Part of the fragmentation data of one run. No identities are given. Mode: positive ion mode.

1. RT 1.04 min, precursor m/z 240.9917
ProductMz,Relative intensity
103.0103,8
120.9165,7
134.9732,9
135.9575,9
156.9701,8
159.9703,8
162.9736,100
166.0919,10
178.9558,10
180.9856,44
182.9735,8
189.1442,12
194.0845,9
197.9487,9
220.9819,10
221.9115,8
227.9263,12
237.1760,8

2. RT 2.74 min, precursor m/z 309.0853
ProductMz,Relative intensity
107.0884,6
122.0328,7
125.0756,7
136.9719,8
140.0452,6
152.0519,7
165.1628,6
179.0633,6
191.0371,6
207.0435,8
209.0809,6
213.0840,7
229.0454,6
235.0424,50
236.0441,12
291.1256,8
307.1246,13
309.0810,100

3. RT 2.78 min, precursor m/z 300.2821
ProductMz,Relative intensity
133.0596,7
140.1447,24
141.1496,8
162.9753,9
221.0275,11
221.0900,32
221.1137,16
227.0735,13
237.1492,7
240.9885,18
257.2423,11
261.0969,7
264.2388,8
278.1004,7
283.1703,9
298.1348,11
298.1613,8
300.2786,100

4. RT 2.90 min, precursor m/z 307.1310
ProductMz,Relative intensity
97.0652,35
109.1005,30
136.9775,35
137.0603,48
151.0032,28
175.0767,36
180.0571,34
201.0832,57
214.9868,40
235.1490,29
240.0704,30
255.0993,31
275.1018,41
285.0769,32
291.1280,32
291.2001,29
305.1026,39
305.1459,100

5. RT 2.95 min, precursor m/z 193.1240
ProductMz,Relative intensity
95.0470,6
105.0735,8
111.0750,7
116.0505,9
125.1017,7
135.0585,8
137.0123,7
144.0468,7
146.0378,9
156.0139,7
163.0569,9
165.0418,7
166.0463,7
168.9573,7
171.0714,8
184.0429,9
191.1428,9
193.1214,100

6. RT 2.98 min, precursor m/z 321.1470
ProductMz,Relative intensity
100.9307,10
133.0643,11
137.0635,9
147.0519,9
162.9698,16
163.1458,8
190.9647,9
214.0889,9
220.0742,9
221.1143,9
239.0693,9
240.9863,16
243.0880,9
273.0820,16
303.1490,12
319.1476,15
319.1848,19
321.1447,100

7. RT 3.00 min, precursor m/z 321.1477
ProductMz,Relative intensity
93.0790,43
109.1047,43
138.0670,51
141.0518,47
142.0815,44
151.0790,44
179.1186,47
180.9792,49
204.1013,52
214.1620,48
220.1749,46
240.9907,56
246.1282,43
273.0849,56
277.2014,50
304.1524,46
305.1790,51
319.1543,100

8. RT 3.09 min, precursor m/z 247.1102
ProductMz,Relative intensity
105.0636,53
135.1234,52
136.0500,48
136.9744,51
137.0567,49
141.0896,62
145.0851,62
148.0402,48
161.0967,69
193.0996,59
204.9782,50
205.1263,71
219.0849,50
222.1037,57
227.1006,50
228.0490,56
237.1326,54
245.1149,100

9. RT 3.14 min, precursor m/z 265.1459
ProductMz,Relative intensity
107.0509,12
147.0790,13
156.1111,13
158.1160,13
165.1239,19
171.0846,13
175.0891,22
183.1212,13
186.2194,15
191.1657,15
199.1172,14
212.0883,17
228.0491,15
229.1078,12
252.0940,13
254.1101,13
263.1275,100
263.1652,31

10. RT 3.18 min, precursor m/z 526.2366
ProductMz,Relative intensity
123.0807,54
132.0606,58
145.0683,48
171.1158,49
183.1158,76
228.1031,60
231.0680,49
313.0922,49
355.1414,50
361.1048,60
361.2296,54
374.2724,100
396.1759,52
414.2589,67
445.2651,49
446.1891,52
473.2554,52
507.1828,49

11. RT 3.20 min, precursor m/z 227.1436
ProductMz,Relative intensity
96.0544,7
97.0377,15
124.1246,7
125.1069,8
135.0767,8
150.0049,9
151.0031,7
152.0733,9
153.1018,100
154.1053,13
161.0537,9
173.0495,9
179.1078,10
191.1463,8
202.0831,9
206.0704,9
225.1083,8
227.1408,22

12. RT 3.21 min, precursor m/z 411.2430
ProductMz,Relative intensity
105.0696,31
149.0998,24
158.0582,26
195.1085,32
233.1604,32
247.1277,31
259.1677,25
265.1428,47
269.1455,30
273.1584,33
295.2357,28
323.1454,29
349.1930,33
391.1973,26
392.2285,41
393.2316,25
409.1596,27
409.2191,100

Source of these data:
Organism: Cyanobacteria
Mass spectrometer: maXis
Preparation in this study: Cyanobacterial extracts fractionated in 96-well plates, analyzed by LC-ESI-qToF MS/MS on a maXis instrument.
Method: LC-ESI-qToF MS/MS, maXis
Title: Cyanobacteria
